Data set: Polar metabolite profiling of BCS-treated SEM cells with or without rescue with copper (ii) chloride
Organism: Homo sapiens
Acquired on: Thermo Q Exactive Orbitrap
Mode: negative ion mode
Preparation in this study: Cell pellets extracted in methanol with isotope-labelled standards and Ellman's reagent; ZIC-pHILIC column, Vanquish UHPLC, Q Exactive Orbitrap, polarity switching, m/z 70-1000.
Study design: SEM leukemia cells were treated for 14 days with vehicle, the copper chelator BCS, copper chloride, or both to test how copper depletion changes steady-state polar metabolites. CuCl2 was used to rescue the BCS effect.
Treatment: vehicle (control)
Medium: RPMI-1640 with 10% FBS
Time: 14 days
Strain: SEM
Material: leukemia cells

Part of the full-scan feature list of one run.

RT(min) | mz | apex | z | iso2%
2.28 | 513.994 | 1.2e5 | - | -
2.28 | 326.034 | 1.0e5 | - | -
2.30 | 561.971 | 7.0e5 | 1 | 14
2.31 | 350.046 | 8.0e5 | 1 | -
2.31 | 235.036 | 6.3e5 | 1 | -
2.31 | 112.986 | 5.2e5 | - | -
2.31 | 163.077 | 5.0e5 | - | -
2.31 | 182.046 | 4.9e5 | - | -
2.31 | 318.986 | 4.1e5 | - | -
2.31 | 191.046 | 3.9e5 | - | -
2.31 | 291.160 | 3.5e5 | 1 | -
2.31 | 194.039 | 3.3e5 | - | -
2.31 | 343.213 | 2.2e5 | 1 | -
2.31 | 150.020 | 2.2e5 | - | -
2.31 | 543.028 | 2.1e5 | - | -
2.31 | 285.126 | 1.7e5 | - | -
2.31 | 217.043 | 1.7e5 | - | -
2.31 | 381.092 | 1.4e5 | - | -
2.31 | 425.082 | 1.4e5 | - | -
2.31 | 111.045 | 1.4e5 | - | -
2.31 | 574.037 | 1.2e5 | - | -
2.31 | 239.093 | 1.1e5 | - | -
2.31 | 227.093 | 1.0e5 | - | -
2.32 | 324.055 | 4.6e5 | 1 | -
2.32 | 272.068 | 2.7e5 | - | -
2.32 | 527.034 | 2.3e5 | - | -
2.32 | 336.996 | 1.8e5 | - | -
2.32 | 348.067 | 1.6e5 | - | -
2.33 | 197.013 | 1.3e6 | - | -
2.33 | 334.051 | 1.1e6 | 1 | -
2.33 | 157.087 | 8.0e5 | - | -
2.33 | 319.119 | 7.7e5 | 1 | -
2.33 | 150.044 | 7.5e5 | - | -
2.33 | 443.038 | 6.2e5 | 1 | 8
2.33 | 183.103 | 5.7e5 | - | -
2.33 | 253.047 | 5.1e5 | - | -
2.33 | 529.997 | 4.9e5 | 1 | -
2.33 | 169.087 | 4.5e5 | - | -
2.33 | 295.046 | 4.4e5 | - | -
2.33 | 219.024 | 4.4e5 | - | -
2.33 | 199.009 | 3.9e5 | - | -
2.33 | 271.098 | 3.7e5 | 1 | -
2.33 | 609.118 | 3.5e5 | 1 | -
2.33 | 163.051 | 3.5e5 | - | -
2.33 | 149.061 | 3.4e5 | - | -
2.33 | 270.044 | 3.3e5 | - | -
2.33 | 263.013 | 3.1e5 | - | -
2.33 | 187.098 | 3.1e5 | - | -
2.33 | 214.145 | 2.7e5 | - | -
2.33 | 199.098 | 2.7e5 | - | -
2.33 | 167.017 | 2.3e5 | - | -
2.33 | 362.994 | 2.1e5 | 1 | -
2.33 | 428.002 | 1.8e5 | - | -
2.33 | 211.098 | 1.8e5 | - | -
2.33 | 179.035 | 1.7e5 | - | -
2.33 | 302.990 | 1.7e5 | - | -
2.33 | 125.097 | 1.7e5 | - | -
2.33 | 236.093 | 1.6e5 | - | -
2.33 | 545.973 | 1.6e5 | - | -
2.33 | 541.171 | 1.5e5 | - | -
2.33 | 256.155 | 1.5e5 | - | -
2.33 | 265.072 | 1.5e5 | - | -
2.33 | 398.230 | 1.4e5 | - | -
2.33 | 243.124 | 1.4e5 | - | -
2.33 | 215.129 | 1.4e5 | - | -
2.33 | 306.968 | 1.4e5 | - | -
2.33 | 147.045 | 1.4e5 | - | -
2.33 | 359.208 | 1.3e5 | - | -
2.33 | 213.077 | 1.3e5 | - | -
2.33 | 146.025 | 1.3e5 | - | -
2.33 | 215.093 | 1.3e5 | - | -
2.33 | 298.039 | 1.3e5 | - | -
2.33 | 466.986 | 1.3e5 | - | -
2.33 | 471.992 | 1.3e5 | - | -
2.33 | 351.003 | 1.2e5 | 1 | -
2.33 | 287.093 | 1.1e5 | - | -
2.33 | 181.051 | 1.1e5 | - | -
2.33 | 246.034 | 1.1e5 | - | -
2.33 | 229.023 | 1.1e5 | - | -
2.33 | 399.048 | 1.1e5 | - | -
2.33 | 227.501 | 1.1e5 | - | -
2.33 | 527.974 | 1.0e5 | - | -
2.33 | 562.115 | 1.0e5 | - | -
2.33 | 417.212 | 1.0e5 | - | -
2.35 | 475.111 | 8.2e5 | 1 | -
2.35 | 551.055 | 3.9e5 | 1 | 10
2.35 | 261.134 | 3.3e5 | - | -
2.35 | 421.018 | 3.1e5 | 1 | -
2.35 | 336.977 | 2.5e5 | - | -
2.35 | 392.056 | 2.2e5 | - | -
2.35 | 526.165 | 1.9e5 | - | -
2.35 | 491.106 | 1.8e5 | - | -
2.35 | 373.992 | 1.6e5 | - | -
2.35 | 497.093 | 1.2e5 | - | -
2.35 | 269.006 | 1.2e5 | - | -
2.35 | 434.997 | 1.2e5 | - | -
2.35 | 347.018 | 1.1e5 | - | -
2.35 | 438.972 | 1.1e5 | - | -
2.35 | 149.036 | 1.9e6 | - | -
2.35 | 152.035 | 8.2e5 | - | -
